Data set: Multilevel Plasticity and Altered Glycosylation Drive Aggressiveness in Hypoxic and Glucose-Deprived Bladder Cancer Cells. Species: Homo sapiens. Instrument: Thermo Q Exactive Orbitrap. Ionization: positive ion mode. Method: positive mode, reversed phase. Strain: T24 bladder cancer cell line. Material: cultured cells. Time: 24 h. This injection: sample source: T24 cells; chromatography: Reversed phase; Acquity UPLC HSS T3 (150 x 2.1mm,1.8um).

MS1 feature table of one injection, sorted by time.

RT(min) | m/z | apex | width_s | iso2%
3.60 | 84.0770 | 9.1e4 | 8 | -
3.60 | 120.0163 | 8.8e4 | 6 | -
3.60 | 163.0270 | 8.0e4 | 6 | -
3.60 | 249.1848 | 7.3e4 | 74 | -
3.62 | 113.9717 | 2.8e5 | 6 | -
3.62 | 155.0024 | 2.5e5 | 6 | -
3.62 | 181.0859 | 2.4e5 | 8 | -
3.62 | 182.9714 | 1.5e5 | 15 | -
3.62 | 151.0466 | 1.1e5 | 6 | -
3.62 | 98.5155 | 9.1e4 | 55 | -
3.62 | 105.0339 | 8.4e4 | 75 | -
3.62 | 159.0327 | 8.2e4 | 5 | -
3.62 | 174.1144 | 7.8e4 | 6 | -
3.62 | 537.1656 | 7.7e4 | 43 | -
3.64 | 113.9587 | 2.8e5 | 8 | -
3.64 | 144.0236 | 2.6e5 | 223 | -
3.64 | 83.5365 | 2.0e5 | 357 | -
3.64 | 244.2269 | 1.7e5 | 6 | -
3.64 | 144.0367 | 9.5e4 | 184 | -
3.64 | 114.0985 | 8.4e4 | 16 | -
3.64 | 167.9819 | 8.0e4 | 49 | -
3.64 | 193.1223 | 5.7e4 | 11 | -
3.66 | 90.0088 | 2.9e5 | 11 | -
3.66 | 217.0384 | 2.2e5 | 350 | -
3.66 | 183.9855 | 1.7e5 | 178 | -
3.66 | 154.9848 | 1.4e5 | 28 | -
3.66 | 143.0451 | 9.8e4 | 40 | -
3.66 | 289.9268 | 8.5e4 | 48 | -
3.66 | 150.9510 | 8.5e4 | 21 | -
3.66 | 130.0434 | 8.1e4 | 110 | -
3.66 | 281.1651 | 7.9e4 | 177 | -
3.66 | 192.1747 | 7.0e4 | 5 | -
3.66 | 148.4746 | 6.8e4 | 9 | -
3.66 | 125.9815 | 6.6e4 | 10 | -
3.68 | 215.9933 | 1.8e5 | 193 | -
3.68 | 125.9949 | 1.3e5 | 9 | -
3.68 | 164.1071 | 1.1e5 | 190 | -
3.68 | 512.4755 | 9.2e4 | 98 | -
3.68 | 131.0858 | 7.0e4 | 63 | -
3.70 | 136.0168 | 2.0e5 | 43 | -
3.70 | 182.9983 | 1.3e5 | 16 | -
3.70 | 202.1018 | 9.6e4 | 146 | -
3.70 | 102.0402 | 8.4e4 | 14 | -
3.70 | 165.0510 | 7.5e4 | 33 | -
3.70 | 117.0913 | 7.0e4 | 36 | -
3.72 | 126.9898 | 3.3e5 | 361 | -
3.72 | 155.9871 | 1.6e5 | 242 | -
3.72 | 281.9531 | 1.1e5 | 180 | -
3.72 | 195.1744 | 7.4e4 | 51 | -
3.72 | 149.0717 | 5.7e4 | 18 | -
3.74 | 181.1700 | 2.1e5 | 6 | -
3.74 | 141.0508 | 1.5e5 | 338 | -
3.74 | 268.0629 | 1.0e5 | 10 | -
3.74 | 288.9064 | 7.3e4 | 17 | -
3.74 | 115.9681 | 6.4e4 | 13 | -
3.76 | 124.1122 | 1.3e5 | 5 | -
3.76 | 180.0269 | 1.1e5 | 104 | -
3.76 | 178.1590 | 9.6e4 | 9 | -
3.76 | 185.1174 | 9.2e4 | 11 | -
3.76 | 217.0469 | 8.3e4 | 35 | -
3.78 | 199.1302 | 2.7e5 | 9 | -
3.78 | 136.0384 | 1.0e5 | 34 | -
3.81 | 177.1486 | 2.4e5 | 8 | -
3.81 | 101.0966 | 1.1e5 | 11 | -
3.81 | 162.9494 | 8.7e4 | 145 | -
3.81 | 124.0760 | 7.8e4 | 77 | -
3.81 | 159.1167 | 7.7e4 | 48 | -
3.83 | 136.0638 | 2.2e5 | 44 | -
3.83 | 113.9962 | 2.0e5 | 53 | -
3.83 | 221.0169 | 1.6e5 | 171 | -
3.83 | 155.0414 | 1.5e5 | 154 | -
3.83 | 143.0851 | 1.1e5 | 91 | -
3.83 | 110.0512 | 9.9e4 | 207 | -
3.83 | 126.0241 | 8.1e4 | 41 | -
3.83 | 183.0512 | 7.7e4 | 41 | -
3.85 | 230.1750 | 2.9e5 | 6 | -
3.85 | 194.9661 | 1.6e5 | 197 | -
3.85 | 156.0106 | 1.0e5 | 285 | -
3.85 | 213.1486 | 9.8e4 | 6 | -
3.85 | 249.9386 | 8.8e4 | 95 | -
3.87 | 115.9578 | 7.6e4 | 14 | -
3.87 | 183.1380 | 7.3e4 | 40 | -
3.87 | 199.1804 | 6.0e4 | 13 | -
3.89 | 171.9594 | 9.9e4 | 204 | -
3.91 | 129.9792 | 2.9e5 | 340 | -
3.91 | 195.9935 | 1.5e5 | 291 | -
3.91 | 125.9912 | 7.7e4 | 54 | -
3.91 | 104.0091 | 6.4e4 | 24 | -
3.91 | 114.1240 | 5.5e4 | 10 | -
3.93 | 90.0090 | 3.1e5 | 10 | -
3.93 | 111.9848 | 2.6e5 | 309 | -
3.93 | 136.0172 | 1.6e5 | 17 | -
3.93 | 285.8937 | 1.2e5 | 218 | -
3.93 | 318.8863 | 9.8e4 | 196 | -
3.93 | 83.0153 | 8.9e4 | 199 | -
3.93 | 125.9488 | 7.8e4 | 68 | -
3.93 | 179.9856 | 6.6e4 | 6 | -
3.95 | 113.9606 | 1.1e5 | 20 | -
3.95 | 99.0445 | 9.0e4 | 90 | -
3.95 | 91.0548 | 7.7e4 | 63 | -
3.95 | 140.4882 | 7.2e4 | 16 | -
3.95 | 141.1273 | 7.1e4 | 50 | -
3.95 | 219.1127 | 6.1e4 | 18 | -
3.95 | 107.0707 | 6.0e4 | 9 | -
3.95 | 175.1118 | 5.5e4 | 15 | -
3.95 | 102.0624 | 5.4e4 | 13 | -
3.95 | 203.0589 | 5.3e4 | 11 | -
3.97 | 269.9210 | 1.1e5 | 176 | -
3.97 | 181.1587 | 8.9e4 | 28 | -
3.97 | 200.1646 | 7.6e4 | 10 | -
3.97 | 93.0704 | 6.1e4 | 16 | -
3.97 | 129.0548 | 5.6e4 | 11 | -
3.99 | 135.9788 | 2.2e5 | 44 | -
3.99 | 154.9383 | 1.4e5 | 79 | -
4.01 | 121.0289 | 2.2e5 | 21 | -
4.01 | 218.1387 | 1.6e5 | 8 | -
4.01 | 201.1122 | 1.2e5 | 8 | -
4.01 | 289.9266 | 8.2e4 | 5 | -
4.01 | 162.0995 | 6.4e4 | 8 | -
4.01 | 255.0435 | 6.0e4 | 10 | -
4.04 | 160.9869 | 8.7e4 | 184 | -
4.04 | 166.0225 | 7.5e4 | 8 | -
4.04 | 164.1152 | 6.1e4 | 6 | -
4.04 | 149.0296 | 6.1e4 | 6 | -
4.04 | 379.0836 | 6.0e4 | 8 | -
4.06 | 136.0288 | 1.1e5 | 38 | -
4.06 | 213.9830 | 6.7e4 | 20 | -
4.06 | 117.9598 | 6.5e4 | 19 | -
4.06 | 295.9684 | 6.4e4 | 16 | -
4.10 | 119.0495 | 1.7e5 | 10 | -
4.10 | 136.0651 | 1.6e5 | 10 | -
4.10 | 113.9973 | 1.4e5 | 10 | -
4.10 | 143.0455 | 9.9e4 | 65 | -
4.10 | 137.0001 | 8.3e4 | 132 | -
4.10 | 125.9912 | 7.2e4 | 55 | -
4.10 | 172.9965 | 6.3e4 | 15 | -
4.12 | 97.9693 | 3.3e5 | 295 | -
4.12 | 129.9588 | 3.1e5 | 285 | -
4.12 | 204.1384 | 2.3e5 | 11 | -
4.12 | 143.0489 | 9.2e4 | 50 | -
4.12 | 191.9775 | 8.9e4 | 43 | -
4.12 | 113.9769 | 8.5e4 | 14 | -
4.12 | 150.9511 | 7.4e4 | 24 | -
4.12 | 211.1692 | 5.9e4 | 9 | -
4.14 | 90.0090 | 3.3e5 | 8 | -
4.14 | 297.9255 | 1.8e5 | 163 | -
4.14 | 253.0633 | 1.5e5 | 13 | -
4.14 | 512.4754 | 1.2e5 | 103 | -
4.14 | 197.1537 | 8.5e4 | 169 | -
4.14 | 127.9824 | 7.7e4 | 83 | -
4.14 | 155.0106 | 6.9e4 | 11 | -
4.14 | 98.4865 | 5.9e4 | 10 | -
4.16 | 259.8938 | 3.2e5 | 200 | -
4.16 | 204.1020 | 1.3e5 | 324 | -
4.16 | 254.1727 | 1.1e5 | 5 | -
4.16 | 148.4746 | 1.0e5 | 35 | -
4.16 | 115.9624 | 1.0e5 | 238 | -
4.16 | 206.1176 | 6.8e4 | 9 | -
4.16 | 117.0060 | 6.7e4 | 9 | -
4.16 | 127.0214 | 6.6e4 | 10 | -
4.18 | 136.0163 | 2.2e5 | 36 | -
4.18 | 136.0044 | 1.5e5 | 24 | -
4.18 | 154.9840 | 1.5e5 | 17 | -
4.18 | 113.9510 | 1.3e5 | 13 | -
4.18 | 186.1490 | 1.1e5 | 10 | -
4.18 | 258.8969 | 1.0e5 | 206 | -
4.18 | 179.9856 | 7.0e4 | 8 | -
4.18 | 140.1150 | 6.1e4 | 11 | -
4.20 | 299.9229 | 1.4e5 | 138 | -
4.20 | 182.9768 | 7.4e4 | 25 | -
4.20 | 127.0469 | 6.7e4 | 9 | -
4.20 | 154.9996 | 6.5e4 | 8 | -
4.20 | 215.1252 | 5.6e4 | 9 | -
4.22 | 255.9385 | 2.0e5 | 219 | -
4.22 | 191.1039 | 9.3e4 | 28 | -
4.22 | 105.4925 | 8.4e4 | 48 | -
4.22 | 111.5413 | 6.1e4 | 26 | -
4.22 | 115.9681 | 5.8e4 | 8 | -
4.22 | 140.4883 | 5.7e4 | 11 | -
4.24 | 110.0165 | 8.3e4 | 56 | -
4.24 | 149.0171 | 5.7e4 | 15 | -
4.27 | 136.0161 | 2.1e5 | 15 | -
4.27 | 113.9598 | 1.6e5 | 20 | -
4.27 | 154.9837 | 1.6e5 | 31 | -
4.27 | 149.9528 | 6.9e4 | 14 | -
4.27 | 125.9815 | 6.6e4 | 14 | -
4.29 | 151.1118 | 3.1e5 | 244 | -
4.29 | 132.5366 | 1.7e5 | 241 | -
4.29 | 136.0305 | 8.3e4 | 25 | -
4.29 | 379.0836 | 6.4e4 | 14 | -
4.29 | 123.0554 | 5.9e4 | 13 | -
4.31 | 170.9851 | 2.3e5 | 232 | -
4.31 | 296.9647 | 1.5e5 | 149 | -
4.31 | 176.0319 | 7.9e4 | 74 | -
4.31 | 138.0913 | 5.8e4 | 23 | -
4.33 | 133.1013 | 3.1e5 | 137 | -
4.33 | 136.0649 | 2.0e5 | 21 | -
4.33 | 113.9973 | 1.4e5 | 15 | -
4.33 | 155.0430 | 1.2e5 | 15 | -
4.33 | 164.1264 | 6.9e4 | 19 | -
